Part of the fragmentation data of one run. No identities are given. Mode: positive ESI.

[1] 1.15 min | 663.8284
+ (<10%): 661.374
++ (10-30%): 495.279 496.194 497.208 607.562 646.089
+++ (30-70%): 552.224 608.309
++++ (>70%): 551.240 607.297

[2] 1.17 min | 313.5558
+++ (30-70%): 215.084 227.133 257.196 267.210 272.085 277.116 280.991 295.112 295.974
++++ (>70%): 297.176

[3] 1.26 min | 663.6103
+ (<10%): 638.617 643.886
++ (10-30%): 496.217 551.474 608.290 629.032
+++ (30-70%): 495.254 552.288
++++ (>70%): 551.238 607.346

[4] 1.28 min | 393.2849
++ (10-30%): 182.928 198.964 239.180 267.078 269.142 335.266 349.209
+++ (30-70%): 251.202 376.275
++++ (>70%): 268.154

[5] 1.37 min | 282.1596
++ (10-30%): 227.170 245.176
+++ (30-70%): 136.960 149.139 167.102 180.007 217.118
++++ (>70%): 247.212 263.219 265.183

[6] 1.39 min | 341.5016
+++ (30-70%): 139.170 167.129 209.053 294.678 300.084 308.056 322.021 325.147
++++ (>70%): 233.179 285.193

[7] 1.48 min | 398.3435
+++ (30-70%): 280.209 297.209 321.241 353.042 354.272 368.085 379.233 381.463
++++ (>70%): 217.022 309.872

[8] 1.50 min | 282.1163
++ (10-30%): 121.127 149.089 163.087 212.164
+++ (30-70%): 191.022 245.235 262.179 263.219
++++ (>70%): 247.189 265.239

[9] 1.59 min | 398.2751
+++ (30-70%): 142.959 252.991 272.272 308.053 368.885
++++ (>70%): 245.275 271.102 310.148 327.304 334.082

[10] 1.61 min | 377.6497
++ (10-30%): 157.021 158.100 158.990 196.158 197.123 227.053 293.194
+++ (30-70%): 171.118 253.141
++++ (>70%): 251.074

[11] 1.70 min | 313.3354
+++ (30-70%): 107.084 111.053 158.084 194.960 253.022 285.241 293.928
++++ (>70%): 108.977 286.246 295.102

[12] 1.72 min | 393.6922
+++ (30-70%): 173.122 211.062 251.203 252.140 311.210 349.231 376.179 377.302
++++ (>70%): 268.089 269.042

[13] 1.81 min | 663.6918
++ (10-30%): 450.147 495.250 496.242 550.923 607.667 644.979
+++ (30-70%): 552.248 608.284
++++ (>70%): 551.251 607.293

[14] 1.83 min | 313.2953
+++ (30-70%): 122.928 172.206 176.053 209.147 237.178 258.210 293.155 294.210 297.084
++++ (>70%): 295.194

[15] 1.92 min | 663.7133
+ (<10%): 495.118 534.418 550.122 559.397 608.336
++ (10-30%): 496.283 497.161
+++ (30-70%): 551.281 552.290
++++ (>70%): 607.319

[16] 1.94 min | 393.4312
++ (10-30%): 259.938 267.097 350.259 352.165 371.223 375.125
+++ (30-70%): 251.132 269.103 377.168
++++ (>70%): 268.077

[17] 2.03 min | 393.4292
++ (10-30%): 179.209 265.188 268.256 374.741 379.240
+++ (30-70%): 251.058 267.091 268.051 269.163
++++ (>70%): 376.190

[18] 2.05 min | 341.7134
+++ (30-70%): 108.959 139.053 172.053 263.147 285.053 311.054 322.897 324.244
++++ (>70%): 248.739 331.116

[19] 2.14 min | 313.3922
+++ (30-70%): 123.102 137.147 150.990 257.055
++++ (>70%): 172.152 199.094 237.147 267.152 295.073 296.022

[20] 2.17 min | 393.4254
++ (10-30%): 123.147 172.981 253.153 267.144 269.137 352.368
+++ (30-70%): 199.067 251.156
++++ (>70%): 268.133 376.295

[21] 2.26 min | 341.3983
+++ (30-70%): 209.209 270.272 285.990
++++ (>70%): 103.085 111.119 123.167 215.210 285.334 293.803 306.116

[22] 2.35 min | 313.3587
+++ (30-70%): 137.048 163.116 199.866 227.116 228.084 237.116 251.866 269.116 295.156
++++ (>70%): 294.985

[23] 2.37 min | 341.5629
+++ (30-70%): 116.959 173.928 199.084 241.178 285.191 315.178 324.116 325.221
++++ (>70%): 249.116 282.276

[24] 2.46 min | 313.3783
+++ (30-70%): 109.084 132.990 202.147 225.147 265.991 296.308 307.178
++++ (>70%): 257.212 277.209 297.046

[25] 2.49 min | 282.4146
++ (10-30%): 111.084 135.090 141.182 149.046 191.116 198.991 245.209 263.204
++++ (>70%): 247.149 265.238

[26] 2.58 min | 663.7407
++ (10-30%): 336.141 414.122 495.319 496.303 549.222 552.281 608.312 609.231
+++ (30-70%): 551.201
++++ (>70%): 607.318

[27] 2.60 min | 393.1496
++ (10-30%): 278.970 349.147 373.258 375.263
+++ (30-70%): 133.027 251.154 269.044 371.950 376.253
++++ (>70%): 268.157

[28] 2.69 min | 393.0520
++ (10-30%): 250.085 270.155 279.179 335.214
+++ (30-70%): 174.150 239.053 249.161 269.091 335.060
++++ (>70%): 268.124

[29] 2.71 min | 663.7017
+ (<10%): 387.366 571.882 598.741
++ (10-30%): 336.212 496.212 608.248
+++ (30-70%): 495.192 552.314
++++ (>70%): 551.293 607.372

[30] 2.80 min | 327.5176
+++ (30-70%): 132.966 189.991 246.022 257.147 270.053 283.241 295.103 309.984 313.022
++++ (>70%): 247.190

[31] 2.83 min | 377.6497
++ (10-30%): 157.102 159.139 168.064 171.192 244.928
+++ (30-70%): 197.171 252.198 332.097 361.133
++++ (>70%): 251.103

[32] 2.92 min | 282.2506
+ (<10%): 245.194
++ (10-30%): 107.076 127.023 149.046 163.137 221.991 260.897 263.232
+++ (30-70%): 247.254
++++ (>70%): 265.236

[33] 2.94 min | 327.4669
++ (10-30%): 159.178 229.275 238.959 271.115 280.215 283.304 309.022 310.148
+++ (30-70%): 313.027
++++ (>70%): 231.077

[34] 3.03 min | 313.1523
+ (<10%): 239.178
++ (10-30%): 102.928 145.109 174.928 189.086 203.209 227.114
++++ (>70%): 144.968 176.997 188.044

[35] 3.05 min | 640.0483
+++ (30-70%): 576.968 621.601
++++ (>70%): 196.092 214.137 427.147 440.959 593.172 594.647 603.801 613.247

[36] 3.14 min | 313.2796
+++ (30-70%): 146.077 165.084 188.011 239.178 243.032 251.022 266.928
++++ (>70%): 177.029 188.928 296.234

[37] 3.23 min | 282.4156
++ (10-30%): 121.109 177.075 225.115 245.147 263.836
+++ (30-70%): 209.075 227.022 263.220
++++ (>70%): 247.223 265.204

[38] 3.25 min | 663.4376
+ (<10%): 604.335
++ (10-30%): 495.159 496.142 603.023 608.005 632.867
+++ (30-70%): 552.252 608.342
++++ (>70%): 551.233 607.326

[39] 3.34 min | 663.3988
++ (10-30%): 336.163 424.997 496.293 552.158 577.241 603.899 608.334
+++ (30-70%): 551.304
++++ (>70%): 495.285 607.367

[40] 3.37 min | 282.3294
++ (10-30%): 135.086 141.053 163.115 265.257
+++ (30-70%): 149.124 246.138 264.056 266.124
++++ (>70%): 247.249 263.145

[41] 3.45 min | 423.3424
+++ (30-70%): 243.086 300.209 319.149 378.010 405.998 406.180 406.712 407.413
++++ (>70%): 202.117 378.992

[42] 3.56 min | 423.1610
++ (10-30%): 329.054 334.009 335.099 349.085 377.103 377.876 387.012 404.040
+++ (30-70%): 378.121
++++ (>70%): 336.032

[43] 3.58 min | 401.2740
++ (10-30%): 215.050 325.127 383.174
+++ (30-70%): 145.100 189.032 207.103 251.069 357.039
++++ (>70%): 133.087 313.116

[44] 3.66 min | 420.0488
+ (<10%): 333.085 335.075 336.013 403.179
++ (10-30%): 332.113 347.040 376.092 402.175
+++ (30-70%): 334.042
++++ (>70%): 401.217

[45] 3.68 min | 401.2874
+++ (30-70%): 145.043 177.056 188.955 195.081 207.039 215.041 295.124 313.169 357.174
++++ (>70%): 133.105

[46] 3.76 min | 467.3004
+++ (30-70%): 332.170 354.022 380.178 423.303 424.174 427.053
++++ (>70%): 373.210 423.097 431.000 449.155

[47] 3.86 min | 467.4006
+++ (30-70%): 305.070 353.679 421.102 432.098 437.939 451.195
++++ (>70%): 405.134 423.149 448.230 449.113

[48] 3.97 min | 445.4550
+++ (30-70%): 145.053 215.054 239.045 251.096 295.179 401.209 427.138
++++ (>70%): 133.054 177.007 357.173

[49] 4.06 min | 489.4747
+++ (30-70%): 177.098 189.028 215.165 239.087 251.082 283.104 295.145 339.138
++++ (>70%): 401.203 445.172

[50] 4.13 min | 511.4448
++ (10-30%): 274.959 423.099 467.313 468.194 474.865 479.037 493.017 500.960
+++ (30-70%): 449.220
++++ (>70%): 467.144

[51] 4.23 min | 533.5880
++ (10-30%): 239.092 309.023 383.083
+++ (30-70%): 177.080 215.105 251.090 295.109 339.159
++++ (>70%): 445.212 489.191

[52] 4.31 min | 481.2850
++ (10-30%): 301.017 304.033 319.041 321.016 333.027 463.050
+++ (30-70%): 302.018 320.048 417.083
++++ (>70%): 303.043

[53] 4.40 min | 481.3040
+ (<10%): 277.047 293.100
++ (10-30%): 304.026 319.027 321.043 463.058
+++ (30-70%): 301.050 302.056 320.038
++++ (>70%): 303.041

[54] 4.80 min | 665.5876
+++ (30-70%): 337.054 505.046 595.053 603.953 647.005 661.479
++++ (>70%): 502.966 577.214 608.313 621.275

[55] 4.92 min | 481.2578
++ (10-30%): 293.093 301.006 304.036 319.010 321.028 445.032 463.071
+++ (30-70%): 302.031 320.037
++++ (>70%): 303.045

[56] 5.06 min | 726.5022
+ (<10%): 283.177 389.041 621.221 665.272 706.828 707.347 724.313
++ (10-30%): 706.442 710.295
++++ (>70%): 709.317

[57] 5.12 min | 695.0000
+ (<10%): 662.681
++ (10-30%): 327.997 360.006
++++ (>70%): 327.001 359.000

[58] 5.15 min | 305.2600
+ (<10%): 235.063 259.021 261.019 263.999 273.034 274.995 286.994
++ (10-30%): 278.057
+++ (30-70%): 262.992
++++ (>70%): 277.031

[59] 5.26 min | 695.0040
++ (10-30%): 607.928 620.084 633.973 662.038 675.286 675.881
+++ (30-70%): 360.030 677.139
++++ (>70%): 327.019 359.006

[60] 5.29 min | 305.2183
++ (10-30%): 234.981 261.008 273.984 274.950 278.007 286.008 287.042
+++ (30-70%): 263.069 273.090
++++ (>70%): 277.034

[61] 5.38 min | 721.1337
++ (10-30%): 394.353 396.341 414.306 577.284 705.398
+++ (30-70%): 412.331 575.271 704.385
++++ (>70%): 574.336 576.344

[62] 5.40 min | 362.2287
++ (10-30%): 233.178 287.022 303.017 327.148 332.897 341.959
+++ (30-70%): 319.098 326.190
++++ (>70%): 343.142 344.052

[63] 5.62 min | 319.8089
+ (<10%): 261.045 262.961 272.027 273.077 302.977
++ (10-30%): 301.993 304.000
++++ (>70%): 301.008

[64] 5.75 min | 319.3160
+ (<10%): 262.985 273.045
++ (10-30%): 272.020 302.009 304.014
++++ (>70%): 301.009

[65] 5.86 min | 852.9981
+ (<10%): 380.321 399.334 560.376
++ (10-30%): 398.370 708.417
+++ (30-70%): 707.396
++++ (>70%): 706.431

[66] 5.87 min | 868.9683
+ (<10%): 380.342 381.339 724.428
++ (10-30%): 399.267 708.439 723.441
+++ (30-70%): 398.343 707.485
++++ (>70%): 706.408 722.378

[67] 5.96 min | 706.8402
+ (<10%): 380.273 399.328 562.368
++ (10-30%): 398.332 561.342
++++ (>70%): 560.352

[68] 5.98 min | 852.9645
+ (<10%): 380.293 399.290 708.389
++ (10-30%): 398.345
+++ (30-70%): 707.383
++++ (>70%): 706.411

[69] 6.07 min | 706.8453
+ (<10%): 380.302 562.353
++ (10-30%): 399.343
+++ (30-70%): 398.341 561.341
++++ (>70%): 560.329

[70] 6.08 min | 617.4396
+ (<10%): 301.040 549.104 576.996
++ (10-30%): 548.094 576.004
+++ (30-70%): 547.110
++++ (>70%): 575.030

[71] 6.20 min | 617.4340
+ (<10%): 549.060 576.999
++ (10-30%): 548.095
+++ (30-70%): 547.115 576.012
++++ (>70%): 575.045

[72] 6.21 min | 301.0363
+ (<10%): 255.984 257.068 257.988 274.008
++ (10-30%): 241.019 241.977 243.001 271.031
+++ (30-70%): 273.016
++++ (>70%): 271.990

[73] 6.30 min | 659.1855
+ (<10%): 324.018 599.058 612.978 640.079 640.996 642.044
++ (10-30%): 342.015
+++ (30-70%): 323.007
++++ (>70%): 340.995

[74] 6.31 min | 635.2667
++ (10-30%): 357.048 547.077 548.016 618.021
+++ (30-70%): 534.013 576.026 592.982 617.042
++++ (>70%): 533.047 575.050

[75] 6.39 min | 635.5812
++ (10-30%): 577.004 593.043 616.995
+++ (30-70%): 301.053 491.095 531.056 533.090 549.108 575.039
++++ (>70%): 519.035

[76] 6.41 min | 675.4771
++ (10-30%): 349.037 633.320 659.297
+++ (30-70%): 312.999 613.050 616.010 631.053 658.036
++++ (>70%): 615.012 656.991

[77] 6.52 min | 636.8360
++ (10-30%): 301.033 359.064 491.096
+++ (30-70%): 519.055 533.048 575.019 592.999 618.053 621.237
++++ (>70%): 617.043

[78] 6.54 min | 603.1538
+ (<10%): 532.100 559.061
++ (10-30%): 561.981
+++ (30-70%): 534.017 560.052 560.971
++++ (>70%): 533.059

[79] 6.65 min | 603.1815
+ (<10%): 535.112 543.050 545.071 559.081 584.985
++ (10-30%): 562.009
+++ (30-70%): 534.048 560.995
++++ (>70%): 533.078

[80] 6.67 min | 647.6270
++ (10-30%): 557.334 558.323 575.277 585.287 601.365 619.326 630.303
+++ (30-70%): 604.287
++++ (>70%): 603.293 629.300

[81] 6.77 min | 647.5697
++ (10-30%): 557.293 558.329 585.256 601.354 611.313 619.307 630.290
+++ (30-70%): 604.285
++++ (>70%): 603.308 629.293

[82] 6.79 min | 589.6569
++ (10-30%): 209.050 268.178 323.128 381.210 547.076 569.951 571.045 573.052
+++ (30-70%): 393.214
++++ (>70%): 322.140

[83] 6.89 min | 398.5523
+++ (30-70%): 133.084 148.022 163.053 211.270 253.127 368.154 369.241 380.312 383.278
++++ (>70%): 327.264

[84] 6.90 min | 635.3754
++ (10-30%): 534.045 547.044 558.097 600.038 617.065
+++ (30-70%): 533.051 557.053 575.019 576.049
++++ (>70%): 599.033

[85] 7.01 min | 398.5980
++ (10-30%): 211.088 380.308
+++ (30-70%): 157.144 159.046 253.085 322.972 383.390 396.305
++++ (>70%): 327.232 368.095

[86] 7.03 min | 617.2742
+ (<10%): 549.099 577.042
++ (10-30%): 548.066
+++ (30-70%): 547.093 576.024
++++ (>70%): 575.068

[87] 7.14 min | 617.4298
+ (<10%): 301.036 574.057 599.027 600.015
++ (10-30%): 548.079 559.061 598.063
+++ (30-70%): 547.112 576.033
++++ (>70%): 575.026

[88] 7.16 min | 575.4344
+++ (30-70%): 515.067 517.066 533.081 535.059 545.004 547.034 558.070
++++ (>70%): 532.073 557.027 559.060

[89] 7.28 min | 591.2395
+ (<10%): 549.060 574.034
++ (10-30%): 520.044 530.036 531.077 572.077
+++ (30-70%): 533.092 548.044 573.063
++++ (>70%): 551.100

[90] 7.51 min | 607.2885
++ (10-30%): 505.095 520.111 521.082 548.070 561.083
+++ (30-70%): 519.090 579.075 590.052
++++ (>70%): 547.081 589.039

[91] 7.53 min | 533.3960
+ (<10%): 469.068 486.025 487.050 488.052 490.074 505.102 514.197
++ (10-30%): 517.041
+++ (30-70%): 516.035
++++ (>70%): 515.044

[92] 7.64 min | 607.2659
++ (10-30%): 505.104 545.047 548.081 561.064 579.013 590.034
+++ (30-70%): 519.072 546.065
++++ (>70%): 547.019 589.019

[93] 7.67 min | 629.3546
++ (10-30%): 552.069 568.031 570.108 571.045 586.059 613.134
+++ (30-70%): 569.045 601.017 612.032
++++ (>70%): 611.046

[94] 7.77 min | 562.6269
+ (<10%): 517.049 519.115 544.104
++ (10-30%): 543.089
+++ (30-70%): 546.018
++++ (>70%): 545.045

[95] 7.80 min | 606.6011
++ (10-30%): 519.084 546.012 547.019 548.000 559.046 563.070 564.040 586.985 589.032
++++ (>70%): 545.030

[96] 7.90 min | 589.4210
++ (10-30%): 341.047 501.040 521.028 528.998 561.020 572.028
+++ (30-70%): 520.031 547.001 571.016
++++ (>70%): 519.023

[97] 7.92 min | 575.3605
+++ (30-70%): 515.050 516.046 516.985 529.066 533.022 558.082 559.988
++++ (>70%): 545.021 547.033 557.017

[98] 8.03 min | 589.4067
++ (10-30%): 545.007 572.025
+++ (30-70%): 503.040 520.082 529.007 531.084 547.033 573.078
++++ (>70%): 519.058 571.042

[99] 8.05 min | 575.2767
++ (10-30%): 529.053 532.028 547.082 548.100 559.061
+++ (30-70%): 515.074 534.013 544.970 557.115
++++ (>70%): 533.025

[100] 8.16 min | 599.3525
+ (<10%): 531.085 555.132 559.019
++ (10-30%): 530.032
+++ (30-70%): 529.047 556.062 558.012
++++ (>70%): 557.046

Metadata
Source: Fungi
MS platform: amaZon X
Preparation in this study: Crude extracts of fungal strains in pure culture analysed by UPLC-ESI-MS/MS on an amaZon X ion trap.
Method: UPLC-ESI-MS/MS, amaZon X
Material: crude extract of pure fungal culture
Setting: root endosphere isolate
Data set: Metabolomics-based chemotaxonomy of root endophytic fungi - UPLC-ESI-MS/MS dataset
Keywords: Endophytes, Fungi
MassIVE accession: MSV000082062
